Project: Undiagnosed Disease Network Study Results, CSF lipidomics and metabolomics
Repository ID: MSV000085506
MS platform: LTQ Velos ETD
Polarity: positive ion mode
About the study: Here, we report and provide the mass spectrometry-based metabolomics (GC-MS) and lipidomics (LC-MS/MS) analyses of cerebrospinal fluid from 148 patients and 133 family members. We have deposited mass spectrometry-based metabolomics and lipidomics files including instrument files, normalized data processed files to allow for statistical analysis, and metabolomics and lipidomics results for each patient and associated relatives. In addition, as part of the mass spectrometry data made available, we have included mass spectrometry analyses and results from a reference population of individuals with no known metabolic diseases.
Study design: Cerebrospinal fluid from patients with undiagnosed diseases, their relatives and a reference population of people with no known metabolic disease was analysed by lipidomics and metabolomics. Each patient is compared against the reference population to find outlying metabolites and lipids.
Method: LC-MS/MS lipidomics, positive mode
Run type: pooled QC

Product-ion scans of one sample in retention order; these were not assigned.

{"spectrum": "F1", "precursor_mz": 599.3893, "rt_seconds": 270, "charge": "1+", "peaks": [[159.0471, 3], [166.1694, 4], [184.1411, 57], [216.0766, 41], [298.1566, 100], [302.1748, 16], [385.2272, 24], [416.2767, 3], [459.2507, 5], [467.3410, 21], [499.2585, 47], [500.3008, 3]]}

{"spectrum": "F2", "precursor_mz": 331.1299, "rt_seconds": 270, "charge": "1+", "peaks": [[83.0611, 11], [101.0623, 4], [174.9947, 68], [181.0424, 8], [227.0761, 8], [231.0397, 43], [275.0645, 100], [303.3400, 3], [313.2166, 5]]}

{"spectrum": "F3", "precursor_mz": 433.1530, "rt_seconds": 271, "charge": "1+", "peaks": [[147.0551, 3], [321.0359, 26], [347.0818, 6], [377.0495, 100], [387.1616, 4], [388.1859, 7], [396.3298, 8], [397.3009, 4], [414.2870, 7], [415.3109, 3]]}

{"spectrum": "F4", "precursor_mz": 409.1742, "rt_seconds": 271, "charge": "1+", "peaks": [[245.1499, 1], [331.1078, 14], [351.1043, 2], [352.0968, 4], [353.1292, 2], [377.0826, 20], [391.3229, 2], [409.1783, 100]]}

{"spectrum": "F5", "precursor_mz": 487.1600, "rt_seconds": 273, "peaks": [[425.1107, 18], [426.1783, 43], [427.2794, 18], [431.2561, 31], [440.0175, 100], [468.1952, 21], [469.3637, 45], [476.4336, 22]]}

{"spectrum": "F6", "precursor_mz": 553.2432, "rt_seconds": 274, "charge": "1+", "peaks": [[495.2183, 100], [496.2052, 49], [545.1710, 4]]}

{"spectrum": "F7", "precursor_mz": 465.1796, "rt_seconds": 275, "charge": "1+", "peaks": [[331.1038, 4], [387.1797, 65], [409.0977, 26], [433.1455, 100]]}

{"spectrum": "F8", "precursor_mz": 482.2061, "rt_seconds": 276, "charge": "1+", "peaks": [[94.9280, 5], [96.0546, 5], [100.9923, 5], [111.9930, 5], [113.9527, 5], [122.8453, 5], [157.1208, 6], [165.0314, 11], [168.9536, 5], [181.0265, 8], [195.0419, 67], [196.0447, 22], [203.0082, 19], [314.1222, 15], [370.0517, 8], [370.1825, 16], [424.2735, 6], [425.1116, 40], [426.1163, 100], [435.1150, 8], [453.0895, 17]]}

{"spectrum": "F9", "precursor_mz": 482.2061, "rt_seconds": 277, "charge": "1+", "peaks": [[369.4312, 5], [422.3924, 4], [423.3290, 4], [424.4523, 8], [425.1238, 46], [426.1272, 63], [427.3461, 5], [440.2541, 6], [453.1371, 17], [463.3746, 4], [464.3857, 12], [465.2076, 100], [473.2552, 8]]}

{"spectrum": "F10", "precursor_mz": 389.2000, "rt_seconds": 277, "peaks": [[277.0731, 3], [331.1278, 3], [332.1341, 28], [333.1364, 100], [389.1993, 28]]}

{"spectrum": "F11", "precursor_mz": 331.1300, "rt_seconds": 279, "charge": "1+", "peaks": [[83.0767, 11], [101.1136, 5], [175.0422, 79], [181.1332, 6], [226.9621, 8], [231.0265, 43], [275.0699, 100], [313.0549, 3]]}

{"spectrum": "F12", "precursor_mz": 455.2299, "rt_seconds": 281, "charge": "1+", "peaks": [[139.9478, 3], [189.9885, 4], [231.0768, 4], [308.8826, 4], [331.1302, 100], [339.2144, 3], [387.1927, 50], [410.6764, 4]]}

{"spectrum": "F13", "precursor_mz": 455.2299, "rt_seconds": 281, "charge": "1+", "peaks": [[387.1560, 100], [395.2436, 8], [437.4732, 13]]}

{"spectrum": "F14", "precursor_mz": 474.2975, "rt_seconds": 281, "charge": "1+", "peaks": [[247.2546, 5], [300.2089, 40], [301.1357, 4], [329.1790, 5], [331.1459, 28], [340.2595, 4], [356.2615, 100], [357.2545, 5], [380.1774, 6], [387.1994, 89], [388.3326, 5], [397.3050, 5], [402.3923, 4], [409.3309, 8], [410.2756, 4], [413.3970, 5], [415.4524, 4], [418.2709, 25], [419.0114, 5], [426.0087, 12], [430.2191, 7], [433.2077, 5], [439.3987, 5], [442.3196, 4], [456.3194, 19], [457.3239, 25], [465.8894, 9], [468.2030, 11]]}

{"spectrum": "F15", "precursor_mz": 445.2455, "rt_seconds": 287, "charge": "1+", "peaks": [[161.0958, 21], [165.0399, 16], [190.2431, 10], [221.0933, 61], [232.9654, 36], [297.0167, 16], [299.1936, 17], [300.2614, 12], [315.2271, 20], [333.3254, 39], [361.1398, 11], [362.9314, 16], [370.3198, 13], [371.1978, 3], [375.9451, 18], [385.3043, 52], [386.7727, 8], [389.1911, 9], [392.2126, 7], [399.2733, 22], [401.3102, 7], [402.4258, 15], [409.3652, 100], [411.3026, 30], [413.3527, 41], [427.3588, 100], [429.1393, 38]]}

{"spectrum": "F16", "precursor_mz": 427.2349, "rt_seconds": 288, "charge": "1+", "peaks": [[111.0916, 5], [129.1230, 6], [181.1353, 7], [185.1216, 58], [203.2007, 20], [259.0800, 6], [269.1534, 37], [287.3050, 14], [297.2802, 15], [311.3472, 6], [313.1955, 7], [315.2617, 100], [325.3044, 5], [337.3804, 9], [358.8469, 5], [367.2060, 35], [369.3034, 15], [373.4479, 5], [381.2979, 7], [383.4336, 15], [385.1934, 15], [386.2298, 5], [391.2969, 10], [395.3486, 13], [408.3861, 15], [409.3438, 70], [410.3924, 51], [418.9192, 6]]}

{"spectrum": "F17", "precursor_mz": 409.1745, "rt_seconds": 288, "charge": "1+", "peaks": [[213.2025, 6], [256.9960, 9], [259.1504, 6], [279.3286, 8], [282.9832, 6], [289.2909, 6], [302.1917, 7], [324.0782, 11], [331.2023, 12], [334.2779, 7], [338.9050, 10], [349.1298, 42], [351.1359, 46], [352.0129, 6], [355.1736, 7], [363.1357, 8], [365.0835, 13], [366.1064, 11], [367.9117, 12], [369.1376, 11], [370.9212, 8], [373.2803, 19], [377.0572, 29], [381.0203, 9], [385.2641, 5], [391.2013, 100], [392.2776, 20], [400.4360, 11]]}

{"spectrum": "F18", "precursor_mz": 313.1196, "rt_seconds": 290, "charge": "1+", "peaks": [[83.0399, 57], [174.9954, 26], [227.0267, 7], [230.9651, 4], [257.0500, 100], [283.1063, 4], [295.2446, 6]]}

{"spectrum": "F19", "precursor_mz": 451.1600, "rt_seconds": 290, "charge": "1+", "peaks": [[117.0099, 4], [165.0312, 16], [175.0155, 5], [231.0781, 7], [275.0681, 4], [313.1201, 5], [321.0289, 6], [331.1306, 100], [339.0397, 13], [369.1828, 8], [377.0915, 41], [387.1935, 57], [395.1017, 88], [433.1543, 54], [451.1646, 43]]}

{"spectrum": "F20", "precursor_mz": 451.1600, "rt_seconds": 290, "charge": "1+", "peaks": [[331.0875, 5], [387.1639, 64], [394.1805, 10], [395.0615, 100], [433.0753, 52]]}

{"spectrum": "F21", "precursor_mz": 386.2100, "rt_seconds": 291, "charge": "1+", "peaks": [[312.1135, 4], [318.2190, 3], [326.3823, 8], [342.1338, 4], [343.7006, 5], [345.3683, 4], [350.3841, 4], [354.2267, 4], [368.3441, 17], [369.2043, 100]]}

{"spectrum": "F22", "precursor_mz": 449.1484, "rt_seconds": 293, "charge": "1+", "peaks": [[147.1171, 4], [260.9925, 30], [337.0237, 55], [354.1910, 6], [393.0865, 100], [449.1486, 41]]}

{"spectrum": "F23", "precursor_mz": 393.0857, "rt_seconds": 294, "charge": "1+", "peaks": [[163.0156, 5], [182.0813, 3], [239.0468, 4], [337.0238, 100], [393.0866, 96]]}

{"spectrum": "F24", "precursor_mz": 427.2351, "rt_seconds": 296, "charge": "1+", "peaks": [[111.0861, 4], [159.1678, 20], [173.2227, 4], [185.1645, 49], [190.9542, 8], [203.1602, 34], [215.0074, 9], [253.1692, 7], [269.2835, 33], [279.3228, 3], [287.2613, 13], [311.3221, 26], [313.2542, 7], [315.2798, 100], [324.1767, 6], [334.1575, 3], [334.9224, 12], [339.1287, 11], [342.0138, 7], [369.2119, 13], [371.1759, 7], [381.4596, 11], [384.3471, 7], [385.8464, 14], [395.2485, 6], [396.9866, 6], [409.3181, 93], [410.4371, 19]]}

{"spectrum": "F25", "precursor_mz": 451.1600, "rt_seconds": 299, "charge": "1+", "peaks": [[117.0099, 4], [135.0206, 3], [165.0311, 15], [175.0156, 5], [231.0781, 8], [260.9925, 3], [275.0681, 4], [313.1198, 5], [321.0289, 7], [331.1305, 100], [339.0397, 13], [369.1826, 8], [377.0914, 42], [387.1934, 58], [395.1016, 90], [433.1542, 54], [451.1645, 42]]}

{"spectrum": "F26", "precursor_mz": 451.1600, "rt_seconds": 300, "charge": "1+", "peaks": [[331.1683, 5], [387.2037, 62], [394.3207, 11], [395.1152, 100], [433.1745, 53]]}

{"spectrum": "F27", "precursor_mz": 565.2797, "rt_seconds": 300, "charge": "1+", "peaks": [[109.0484, 3], [215.2524, 3], [265.0892, 4], [308.8008, 3], [387.1929, 12], [393.0776, 5], [395.1003, 15], [433.1512, 12], [451.1651, 100], [463.4749, 4], [480.2357, 3], [509.2179, 24]]}

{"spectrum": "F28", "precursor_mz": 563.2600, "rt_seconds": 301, "peaks": [[365.2267, 3], [443.2122, 3], [449.2572, 6], [451.2368, 10], [478.1607, 5], [480.8776, 4], [495.2571, 4], [502.5056, 4], [503.1953, 15], [504.2198, 7], [505.2044, 12], [506.3606, 7], [507.2036, 100], [527.2295, 6], [531.3043, 5], [544.4648, 4], [545.3738, 17], [546.3177, 10], [554.4276, 4]]}

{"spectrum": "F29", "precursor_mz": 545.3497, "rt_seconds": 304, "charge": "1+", "peaks": [[485.1467, 7], [487.1397, 5], [488.0947, 4], [489.1096, 100], [527.4371, 5]]}

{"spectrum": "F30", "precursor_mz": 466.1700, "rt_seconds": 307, "peaks": [[104.0989, 12], [184.0555, 25], [448.4069, 100], [449.1571, 94]]}

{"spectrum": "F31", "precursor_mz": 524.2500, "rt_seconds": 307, "peaks": [[413.0143, 4], [450.4879, 10], [451.1475, 63], [464.3724, 5], [466.3385, 5], [468.3165, 8], [469.0981, 100], [469.7188, 4], [505.7325, 4], [507.0367, 56], [515.8350, 10], [516.4506, 4]]}

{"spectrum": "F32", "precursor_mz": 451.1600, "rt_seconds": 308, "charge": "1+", "peaks": [[117.0099, 3], [135.0207, 3], [165.0312, 14], [175.0156, 6], [231.0783, 7], [275.0680, 4], [313.1201, 5], [321.0290, 6], [331.1307, 100], [339.0398, 14], [369.1829, 8], [377.0916, 42], [387.1936, 58], [395.1019, 90], [433.1544, 54], [451.1648, 40]]}

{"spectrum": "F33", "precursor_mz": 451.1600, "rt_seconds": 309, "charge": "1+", "peaks": [[331.1620, 5], [387.1797, 64], [394.2925, 8], [395.1375, 100], [433.1088, 53]]}

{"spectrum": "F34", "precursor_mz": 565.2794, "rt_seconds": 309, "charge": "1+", "peaks": [[97.8984, 4], [119.9115, 4], [168.0783, 4], [363.9557, 4], [387.1918, 11], [395.1036, 19], [428.8130, 4], [433.1554, 13], [438.0525, 5], [451.1647, 100], [484.3960, 5], [484.4457, 4], [509.2182, 28], [533.4259, 4], [536.1790, 5]]}

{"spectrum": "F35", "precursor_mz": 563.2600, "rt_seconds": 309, "peaks": [[393.1452, 3], [465.4772, 5], [479.1868, 4], [503.4691, 4], [504.2964, 6], [505.2904, 7], [507.2560, 100], [520.3245, 4], [531.4602, 4], [536.8911, 3], [538.1777, 3], [545.4320, 12], [546.3267, 5], [554.2585, 4]]}

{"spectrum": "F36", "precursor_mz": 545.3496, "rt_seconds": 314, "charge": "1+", "peaks": [[211.0850, 5], [288.1071, 5], [303.0593, 4], [339.3476, 4], [343.0422, 5], [345.2396, 5], [357.3879, 3], [387.1765, 4], [411.1745, 8], [443.5176, 3], [460.4361, 6], [467.5048, 4], [472.9673, 10], [473.9534, 5], [477.1194, 4], [478.4090, 8], [485.2890, 22], [487.3581, 18], [489.1100, 100], [507.5173, 5], [509.3105, 4], [510.3047, 4], [524.3807, 13], [527.9308, 35], [529.4234, 4], [530.6815, 5], [535.1744, 8], [536.7433, 18]]}

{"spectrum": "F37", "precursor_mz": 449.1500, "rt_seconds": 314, "peaks": [[114.0912, 5], [260.9925, 20], [336.2283, 10], [337.0236, 38], [393.0863, 100], [449.1483, 45]]}

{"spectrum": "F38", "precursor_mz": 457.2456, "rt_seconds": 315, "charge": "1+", "peaks": [[98.0960, 5], [126.0919, 4], [156.1381, 100], [157.1415, 17], [213.0083, 5], [250.9841, 12], [357.1459, 3], [372.1631, 4], [413.2741, 4]]}

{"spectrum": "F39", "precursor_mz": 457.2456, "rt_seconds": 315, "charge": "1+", "peaks": [[156.1816, 100], [157.1920, 8], [251.0597, 11], [324.3554, 5], [325.2357, 3], [333.1486, 3], [358.4194, 11], [359.4193, 12], [372.2546, 4], [387.3616, 3], [397.1292, 15], [398.2973, 9], [399.1716, 16], [400.1858, 5], [401.0958, 4], [411.2942, 3], [413.2559, 17], [416.1777, 6], [421.2449, 5], [425.3243, 6], [439.2419, 42], [440.3718, 5]]}

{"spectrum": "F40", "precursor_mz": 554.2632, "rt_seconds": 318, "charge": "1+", "peaks": [[336.3106, 3], [344.2784, 3], [359.6835, 3], [391.1420, 4], [421.2325, 4], [434.4420, 3], [439.2064, 4], [445.3102, 4], [453.2416, 12], [456.6878, 4], [469.3246, 6], [473.2120, 4], [481.2102, 44], [494.1782, 32], [495.1690, 12], [496.2132, 8], [497.4325, 5], [510.3347, 7], [518.3981, 7], [519.3806, 7], [522.1863, 3], [524.7747, 3], [535.6641, 17], [536.6436, 38], [537.2668, 100], [545.5431, 17]]}

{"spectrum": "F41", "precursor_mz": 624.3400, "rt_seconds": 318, "peaks": [[425.1113, 13], [481.1750, 100], [568.2805, 11]]}

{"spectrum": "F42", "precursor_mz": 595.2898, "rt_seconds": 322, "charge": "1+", "peaks": [[117.0097, 4], [213.0529, 6], [290.7294, 3], [369.1208, 3], [409.1076, 10], [425.1132, 28], [481.1749, 100], [501.1318, 4], [531.0416, 3], [539.2287, 8]]}

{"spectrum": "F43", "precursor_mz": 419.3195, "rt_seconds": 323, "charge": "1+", "peaks": [[133.0841, 4], [134.0904, 3], [162.1106, 22], [163.1168, 45], [190.0835, 6], [191.0896, 86], [192.0956, 100], [209.1222, 66], [372.3093, 4], [373.3152, 8]]}

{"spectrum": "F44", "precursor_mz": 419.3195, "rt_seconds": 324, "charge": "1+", "peaks": [[163.1165, 6], [191.1053, 15], [192.1006, 13], [208.1666, 11], [209.1205, 100], [372.3046, 7], [373.2941, 10], [400.3385, 18], [401.3228, 28]]}

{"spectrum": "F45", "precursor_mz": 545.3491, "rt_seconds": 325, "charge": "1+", "peaks": [[211.0228, 8], [259.1772, 5], [276.3059, 13], [314.2610, 24], [330.6761, 25], [345.3479, 10], [359.3108, 33], [387.3347, 10], [389.4279, 24], [404.2361, 12], [406.9903, 9], [417.0684, 12], [419.2072, 21], [425.4037, 9], [433.2623, 24], [459.4071, 24], [463.4861, 32], [475.7260, 9], [478.2592, 52], [481.3290, 10], [485.2567, 96], [487.5749, 12], [488.3136, 12], [489.2230, 100], [499.3334, 5], [502.8858, 9], [527.5494, 32], [528.2521, 23]]}

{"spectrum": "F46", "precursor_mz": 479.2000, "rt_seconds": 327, "peaks": [[179.0468, 3], [181.0260, 16], [369.1825, 100], [423.1325, 4], [447.1694, 18], [479.1952, 13]]}

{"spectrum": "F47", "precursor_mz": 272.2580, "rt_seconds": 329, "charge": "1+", "peaks": [[86.1199, 3], [87.0452, 7], [100.0564, 58], [104.1059, 3], [254.2603, 61], [255.2545, 9], [272.2564, 100]]}

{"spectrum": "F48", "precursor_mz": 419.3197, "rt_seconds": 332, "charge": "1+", "peaks": [[133.0842, 5], [134.0905, 3], [162.1107, 23], [163.1169, 45], [190.0835, 7], [191.0898, 89], [192.0958, 100], [208.1163, 4], [209.1224, 67], [372.3098, 4], [373.3154, 8]]}

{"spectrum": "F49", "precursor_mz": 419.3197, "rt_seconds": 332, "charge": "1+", "peaks": [[163.1251, 6], [191.1084, 14], [192.0777, 13], [208.2226, 13], [209.0978, 100], [372.3228, 7], [373.3132, 11], [400.3152, 18], [401.2803, 25]]}

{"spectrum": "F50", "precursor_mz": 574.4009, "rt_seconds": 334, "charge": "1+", "peaks": [[344.2631, 11], [453.0987, 13], [458.3885, 16], [471.0940, 61], [472.9163, 16], [487.3060, 12], [488.3416, 22], [497.3638, 14], [502.3903, 16], [511.0012, 11], [514.1859, 32], [515.1772, 14], [516.1399, 20], [517.1871, 16], [518.2909, 13], [519.2878, 10], [529.5220, 21], [530.3670, 23], [532.3322, 15], [535.8046, 13], [538.4360, 12], [539.2263, 19], [542.3880, 28], [555.4149, 26], [556.2930, 100], [557.3530, 93], [565.1918, 17], [565.9317, 19]]}

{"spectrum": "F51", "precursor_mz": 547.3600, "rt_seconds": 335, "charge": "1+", "peaks": [[237.2045, 9], [335.2002, 3], [431.2835, 4], [432.3972, 3], [457.2538, 3], [459.2819, 4], [462.0365, 3], [465.3975, 3], [475.2422, 5], [487.1367, 40], [488.3074, 15], [489.3025, 8], [491.2217, 6], [502.4160, 6], [511.2475, 4], [515.3186, 4], [517.3859, 4], [529.4119, 100], [530.4092, 73], [538.1253, 54], [538.9735, 17]]}
